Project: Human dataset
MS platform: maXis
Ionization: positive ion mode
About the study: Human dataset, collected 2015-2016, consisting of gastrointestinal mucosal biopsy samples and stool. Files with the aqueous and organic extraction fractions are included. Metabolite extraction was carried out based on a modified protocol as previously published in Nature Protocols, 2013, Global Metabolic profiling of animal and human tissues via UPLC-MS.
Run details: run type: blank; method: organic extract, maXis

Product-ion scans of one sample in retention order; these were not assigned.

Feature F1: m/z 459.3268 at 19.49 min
strong (>30%): 459.3281
medium (5-30%): 149.1404 217.9151 218.8698 249.9250 256.1637 264.8678 293.1048 305.7714 319.0373 320.9503 326.3969 382.4377 442.7947

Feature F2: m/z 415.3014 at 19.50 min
strong (>30%): 415.3015
medium (5-30%): 124.8645 141.9608 165.8765 168.0546 223.7995 226.0712 249.0819 250.0844 250.8466 275.1140 279.8251 288.0378 309.3235

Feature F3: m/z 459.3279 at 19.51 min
strong (>30%): 459.3261
medium (5-30%): 228.8774 252.8561 258.8942 293.1033 294.1101 315.0342 339.1953 354.0626 357.9068 360.1064 431.2137 457.2878 457.3346

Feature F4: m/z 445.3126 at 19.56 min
strong (>30%): 445.3122
medium (5-30%): 158.9635 184.0739 201.9025 208.8865 214.9090 264.9713 277.1062 300.1318 303.8228 345.2535 355.2156 366.7515 372.3820

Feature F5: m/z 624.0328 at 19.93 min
strong (>30%): 622.0290
medium (5-30%): 477.9881 540.0040
weak (<5%): 558.0152

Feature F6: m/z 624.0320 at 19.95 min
strong (>30%): 622.0286
medium (5-30%): 477.9895 540.0040

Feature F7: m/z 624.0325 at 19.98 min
strong (>30%): 622.0288
medium (5-30%): 477.9879 540.0054 558.0150
weak (<5%): 393.9694
